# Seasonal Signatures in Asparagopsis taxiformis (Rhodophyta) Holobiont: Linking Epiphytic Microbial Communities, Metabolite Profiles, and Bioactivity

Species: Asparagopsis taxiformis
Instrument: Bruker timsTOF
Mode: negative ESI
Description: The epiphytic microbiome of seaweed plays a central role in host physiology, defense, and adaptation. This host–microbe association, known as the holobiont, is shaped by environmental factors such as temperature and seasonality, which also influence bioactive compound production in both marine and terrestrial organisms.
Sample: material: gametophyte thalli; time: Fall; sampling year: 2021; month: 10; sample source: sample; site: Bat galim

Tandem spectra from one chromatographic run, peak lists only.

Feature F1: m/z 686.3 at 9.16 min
mz         int
126.9      583
281.2      1000
312.3      350
641.6      583

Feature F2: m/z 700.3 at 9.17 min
mz         int
126.9      92
285.0      84
305.0      135
312.3      1000
313.3      271
456.3      88
476.3      82
496.3      99
497.3      109
501.3      86
516.3      92
516.3      94
517.3      99
548.6      92
580.3      105
641.6      378
642.6      92

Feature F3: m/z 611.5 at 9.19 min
mz         int
281.2      1000
282.3      171

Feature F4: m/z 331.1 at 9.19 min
mz         int
126.9      502
126.9      99
311.3      107
312.3      124
313.3      226
314.3      457
329.3      749
331.1      1000
331.3      193
331.3      211

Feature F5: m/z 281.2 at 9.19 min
mz         int
276.7      5
281.2      5
281.2      1000

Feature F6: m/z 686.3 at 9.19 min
mz         int
281.3      612
312.3      1000
641.6      763
686.4      700

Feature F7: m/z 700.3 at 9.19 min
mz         int
126.9      356
265.0      92
293.2      85
312.3      1000
313.3      75
313.3      72
369.3      77
421.7      92
476.3      277
496.3      284
516.3      164
641.6      301

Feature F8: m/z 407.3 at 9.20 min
mz         int
328.3      89
389.3      1000
390.3      178
391.3      153
407.3      549

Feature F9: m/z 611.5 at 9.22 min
mz         int
281.2      1000
282.3      111

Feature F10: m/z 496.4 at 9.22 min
mz         int
143.1      167
165.1      207
166.1      606
167.1      123
184.1      1000
185.1      127
363.2      270
433.3      200
434.3      150

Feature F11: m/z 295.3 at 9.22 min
mz         int
295.3      1000

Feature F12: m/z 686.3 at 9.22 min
mz         int
126.9      667
281.3      1000
305.0      333
312.3      964
313.3      441
476.3      333
496.3      369
641.6      874

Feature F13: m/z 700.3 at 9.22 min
mz         int
126.9      71
217.0      85
305.0      147
312.3      1000
313.3      153
369.3      128
476.3      168
476.3      62
496.3      127
516.3      75
540.3      75
641.6      215
642.6      94

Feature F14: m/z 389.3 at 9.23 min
mz         int
329.3      929
329.3      1000

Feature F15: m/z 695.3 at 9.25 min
mz         int
126.9      65
447.1      23
653.3      16
689.0      16
695.3      20
695.3      1000

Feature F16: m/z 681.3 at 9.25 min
mz         int
126.9      224
312.3      45
352.3      46
653.3      113
681.3      1000
681.3      57

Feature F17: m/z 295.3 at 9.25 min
mz         int
295.3      1000

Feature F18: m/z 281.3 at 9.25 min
mz         int
280.2      12
281.2      1000

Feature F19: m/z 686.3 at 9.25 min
mz         int
126.9      1000
281.2      521
312.3      778
517.3      342
641.6      385

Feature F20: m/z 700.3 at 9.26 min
mz         int
126.9      177
265.0      95
305.0      166
312.3      1000
313.3      103
369.3      114
456.3      155
476.3      95
496.3      95
516.3      293
540.3      155
541.3      82
641.6      468
642.6      82
698.3      82

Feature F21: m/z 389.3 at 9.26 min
mz         int
329.3      1000

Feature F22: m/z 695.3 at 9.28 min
mz         int
126.9      47
205.2      15
695.3      1000
695.6      15

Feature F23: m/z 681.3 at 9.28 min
mz         int
126.9      224
291.2      40
653.3      50
681.3      1000

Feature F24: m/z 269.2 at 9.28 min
mz         int
189.0      74
269.2      1000

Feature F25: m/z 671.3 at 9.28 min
mz         int
126.9      650
671.3      1000

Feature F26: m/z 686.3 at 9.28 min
mz         int
126.9      1000
312.3      608
312.3      383
641.6      750

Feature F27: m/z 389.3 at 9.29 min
mz         int
329.3      1000

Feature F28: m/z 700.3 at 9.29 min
mz         int
126.9      303
237.0      111
312.3      1000
313.3      233
314.3      217
436.3      111
456.3      117
476.3      222
496.3      285
516.3      209
641.6      374
642.6      114
698.3      141

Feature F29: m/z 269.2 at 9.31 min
mz         int
269.2      1000

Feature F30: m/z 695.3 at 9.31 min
mz         int
126.9      201
145.0      49
695.3      1000
